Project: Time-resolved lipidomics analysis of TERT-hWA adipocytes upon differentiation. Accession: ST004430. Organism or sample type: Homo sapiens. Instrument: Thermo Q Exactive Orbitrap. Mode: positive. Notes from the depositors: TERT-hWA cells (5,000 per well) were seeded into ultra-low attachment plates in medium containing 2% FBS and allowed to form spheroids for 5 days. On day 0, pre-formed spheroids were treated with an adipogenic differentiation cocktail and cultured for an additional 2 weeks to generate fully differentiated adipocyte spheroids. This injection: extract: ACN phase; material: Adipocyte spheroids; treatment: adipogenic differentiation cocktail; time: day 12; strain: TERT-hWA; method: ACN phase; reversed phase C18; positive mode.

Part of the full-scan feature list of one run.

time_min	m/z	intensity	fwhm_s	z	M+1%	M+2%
1.53	364.285	6.1e4	13	-	-	-
1.53	386.291	3.1e4	24	-	-	-
1.53	309.242	3.0e4	35	-	-	-
1.53	392.289	2.7e4	16	-	-	-
1.53	390.322	2.5e4	21	-	-	-
1.58	307.188	1.3e5	13	-	-	-
1.58	339.217	1.1e5	11	-	-	-
1.58	382.259	9.6e4	8	-	-	-
1.62	294.243	1.6e5	13	-	-	-
1.62	556.283	1.3e5	8	-	-	-
1.62	265.216	1.1e5	13	-	-	-
1.62	310.274	8.5e4	13	-	-	-
1.62	378.322	6.7e4	19	-	-	-
1.62	748.542	3.8e4	11	-	-	-
1.62	552.789	2.1e4	13	-	-	-
1.67	369.348	1.5e5	8	-	-	-
1.67	251.201	1.3e5	13	-	-	-
1.67	356.280	1.0e5	19	-	-	-
1.67	477.097	9.5e4	13	-	-	-
1.67	398.174	6.7e4	11	-	-	-
1.67	306.243	5.4e4	78	-	-	-
1.67	483.094	4.8e4	11	-	-	-
1.67	536.166	3.9e4	161	-	-	-
1.67	473.065	3.8e4	11	-	-	-
1.67	315.273	3.4e4	43	-	-	-
1.67	396.312	3.1e4	19	-	-	-
1.67	476.769	2.8e4	19	-	-	-
1.67	436.798	2.6e4	93	-	-	-
1.67	420.812	2.5e4	40	-	-	-
1.67	261.222	2.5e4	48	-	-	-
1.67	486.798	2.5e4	96	-	-	-
1.71	425.135	1.3e5	13	-	-	-
1.71	372.217	1.2e5	11	-	-	-
1.71	288.254	1.2e5	11	-	-	-
1.71	372.275	1.1e5	11	-	-	-
1.71	415.107	9.0e4	16	-	-	-
1.71	499.079	6.9e4	11	-	-	-
1.71	380.223	6.9e4	13	-	-	-
1.71	493.123	6.3e4	13	-	-	-
1.71	660.490	6.2e4	11	-	-	-
